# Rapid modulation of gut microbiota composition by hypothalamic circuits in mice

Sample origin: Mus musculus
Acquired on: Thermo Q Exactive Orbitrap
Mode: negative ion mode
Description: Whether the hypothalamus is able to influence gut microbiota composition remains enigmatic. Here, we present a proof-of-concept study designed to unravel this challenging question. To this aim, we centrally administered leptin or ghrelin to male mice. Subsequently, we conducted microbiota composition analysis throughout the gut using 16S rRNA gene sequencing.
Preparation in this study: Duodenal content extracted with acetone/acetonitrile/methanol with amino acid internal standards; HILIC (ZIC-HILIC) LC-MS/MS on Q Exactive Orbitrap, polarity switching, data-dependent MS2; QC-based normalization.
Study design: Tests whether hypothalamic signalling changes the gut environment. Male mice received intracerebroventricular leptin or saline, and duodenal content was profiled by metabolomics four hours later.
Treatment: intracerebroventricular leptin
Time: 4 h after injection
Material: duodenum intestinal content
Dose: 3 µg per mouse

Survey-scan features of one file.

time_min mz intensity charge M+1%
4.88 167.0570 1.1e5 - -
4.88 116.9084 9.1e4 - -
4.88 118.9054 8.9e4 - -
4.88 218.0862 8.2e4 - -
4.88 218.0131 7.7e4 - -
4.88 122.9771 7.4e4 - -
4.88 417.1994 7.3e4 - -
4.88 261.0192 7.2e4 - -
4.88 363.1300 7.1e4 - -
4.88 165.0315 7.1e4 - -
4.88 139.0049 7.0e4 - -
4.88 387.1676 6.7e4 - -
4.88 740.5238 6.6e4 - -
4.88 189.0415 6.6e4 - -
4.88 112.9827 5.8e4 - -
4.88 69.0094 5.8e4 - -
4.88 212.9993 5.6e4 - -
4.88 392.1754 5.5e4 - -
4.88 380.1750 5.4e4 - -
4.88 191.9948 5.3e4 - -
4.88 160.8980 4.6e4 - -
4.88 453.1759 4.6e4 - -
4.88 351.0692 4.4e4 - -
4.88 164.0478 4.2e4 - -
4.88 136.9927 4.0e4 - -
4.88 339.2005 3.8e4 - -
4.88 403.1977 3.7e4 - -
4.88 195.0341 3.2e4 - -
4.93 134.8663 6.5e5 - -
4.93 133.0155 3.4e5 - -
4.93 175.0257 3.2e5 - -
4.93 231.9319 3.1e5 - -
4.93 411.1081 3.0e5 - -
4.93 136.8644 3.0e5 - -
4.93 440.1694 2.7e5 - -
4.93 467.1886 2.1e5 - -
4.93 162.8403 1.6e5 - -
4.93 160.8431 1.5e5 - -
4.93 211.0021 1.4e5 - -
4.93 201.0540 1.3e5 - -
4.93 359.1574 1.2e5 - -
4.93 111.0101 1.2e5 - -
4.93 245.1143 1.1e5 - -
4.93 438.1273 9.4e4 - -
4.93 236.0052 7.4e4 - -
4.93 890.4240 7.4e4 - -
4.93 305.0125 7.2e4 - -
4.93 238.0206 7.1e4 - -
4.93 199.0383 6.0e4 - -
4.93 156.0063 5.5e4 - -
4.93 153.0239 5.4e4 - -
4.93 140.9875 5.2e4 - -
4.93 152.9875 4.9e4 - -
4.93 766.5429 4.3e4 - -
4.93 84.9436 4.1e4 - -
4.93 243.0093 4.1e4 - -
4.93 63.9925 3.9e4 - -
4.93 136.0164 3.9e4 - -
4.93 403.1837 3.8e4 - -
4.93 368.1213 3.8e4 - -
4.93 118.0523 3.2e4 - -
4.93 128.9842 3.0e4 - -
4.99 375.1315 5.3e5 1 9
4.99 182.9822 4.0e5 - -
4.99 154.9998 2.8e5 - -
4.99 255.0884 2.4e5 - -
4.99 237.0255 2.0e5 - -
4.99 245.9840 1.9e5 - -
4.99 392.1387 1.6e5 - -
4.99 530.2787 1.4e5 - -
4.99 183.0052 1.4e5 - -
4.99 183.0005 1.3e5 - -
4.99 229.0097 1.1e5 - -
4.99 191.0204 8.4e4 - -
4.99 82.9465 8.4e4 - -
4.99 91.0288 8.2e4 - -
4.99 330.1307 8.0e4 - -
4.99 204.0704 7.7e4 - -
4.99 413.1053 7.1e4 - -
4.99 255.0722 7.0e4 - -
4.99 140.0114 6.8e4 - -
4.99 138.9720 6.2e4 - -
4.99 109.0420 6.1e4 - -
4.99 496.2407 6.0e4 - -
4.99 297.0462 5.9e4 - -
4.99 80.9656 5.6e4 - -
4.99 125.0005 5.5e4 - -
4.99 311.1685 5.5e4 - -
4.99 577.1597 5.5e4 - -
4.99 136.0528 5.1e4 - -
4.99 152.9970 5.0e4 - -
4.99 106.0058 4.9e4 - -
4.99 126.9540 4.8e4 - -
4.99 206.0500 4.5e4 - -
4.99 159.0317 4.4e4 - -
4.99 168.0159 4.2e4 - -
4.99 162.0319 4.2e4 - -
4.99 188.0107 3.8e4 - -
4.99 187.9424 3.2e4 - -
4.99 498.2520 2.9e4 - -
5.04 756.3422 6.0e5 1 48
5.04 90.9808 1.7e5 - -
5.04 61.9863 1.7e5 - -
5.04 110.0260 1.3e5 - -
5.04 182.9226 6.9e4 - -
5.04 465.2994 5.0e4 - -
5.04 151.9999 4.5e4 - -
5.04 194.9896 4.0e4 - -
5.04 124.0418 4.0e4 - -
5.04 310.9318 3.9e4 - -
5.04 228.9010 3.8e4 - -
5.10 357.0553 6.1e5 - -
5.10 333.0941 5.7e5 1 15
5.10 349.0891 5.7e5 1 12
5.10 371.0057 3.3e5 - -
5.10 390.0978 3.3e5 1 31
5.10 182.9980 2.9e5 - -
5.10 373.0028 2.7e5 - -
5.10 487.1311 2.5e5 - -
5.10 539.1809 2.2e5 1 19
5.10 187.0037 1.9e5 - -
5.10 302.0452 1.8e5 - -
5.10 200.0569 1.6e5 - -
5.10 140.0365 1.3e5 - -
5.10 443.1318 1.3e5 - -
5.10 362.1030 1.3e5 - -
5.10 714.5100 1.1e5 - -
5.10 244.0591 1.1e5 - -
5.10 150.9771 9.1e4 - -
5.10 363.1051 8.8e4 - -
5.10 278.9693 8.7e4 - -
5.10 72.2684 8.3e4 - -
5.10 742.3596 7.9e4 - -
5.10 182.9756 7.6e4 - -
5.10 126.0322 7.4e4 - -
5.10 241.0583 7.1e4 - -
5.10 328.0786 6.4e4 - -
5.10 192.0345 6.3e4 - -
5.10 312.9291 5.4e4 - -
5.15 664.3033 2.8e5 1 30
5.15 197.0323 1.9e5 - -
5.15 257.0527 1.9e5 - -
5.15 265.0188 1.3e5 - -
5.15 183.0553 7.5e4 - -
5.15 189.0005 7.1e4 - -
5.15 108.0212 7.0e4 - -
5.15 391.1551 6.3e4 - -
5.21 182.9251 4.9e4 - -
5.21 437.2676 3.8e4 - -
5.26 444.3333 5.4e5 - -
5.26 188.0936 1.1e5 - -
5.26 144.1040 1.1e5 - -
5.31 514.3015 7.0e5 - -
5.31 236.0527 2.0e5 - -
5.31 155.0474 1.5e5 - -
5.31 432.1884 6.9e4 - -
5.31 209.0342 6.8e4 - -
5.31 688.3508 6.1e4 - -
5.37 132.8691 6.2e5 - -
5.37 129.0207 5.1e5 1 6
5.37 162.8403 3.7e4 - -
5.37 212.9997 2.8e4 - -
5.42 134.8663 3.6e5 - -
5.42 136.8644 1.7e5 - -
5.48 68.9958 8.2e5 - -
5.48 145.0154 4.9e5 - -
5.48 185.0574 7.9e4 - -
5.48 401.1569 7.0e4 - -
5.48 117.0571 2.8e4 - -
5.53 86.0001 7.4e5 - -
5.53 182.9980 2.5e5 - -
5.53 229.0064 1.9e5 - -
5.53 707.3163 4.5e4 - -
5.59 535.0898 1.0e5 - -
5.59 142.0520 4.3e4 - -
5.59 71.7951 3.1e4 - -
5.59 175.0142 2.8e4 - -
5.70 158.0833 6.9e4 - -
5.70 513.9646 6.2e4 - -
5.70 171.0786 3.5e4 - -
5.75 168.9822 1.1e5 - -
5.80 473.1457 3.7e5 - -
5.80 408.0906 6.9e4 - -
5.80 79.9564 3.6e4 - -
5.86 124.0416 2.6e4 - -
5.91 128.5745 7.1e5 - -
5.91 128.8252 1.9e5 - -
5.91 391.1549 9.5e4 - -
5.91 118.0523 2.8e4 - -
5.97 556.3323 1.5e5 - -
5.97 547.2937 1.3e5 - -
5.97 113.0257 5.8e4 - -
5.97 79.9564 4.3e4 - -
5.97 311.1683 3.3e4 - -
6.02 91.9905 1.6e5 - -
6.02 179.0571 3.0e4 - -
6.02 90.9870 3.0e4 - -
6.08 102.0206 3.5e4 - -
6.08 255.2330 2.5e4 - -
6.13 528.2629 4.7e5 1 30
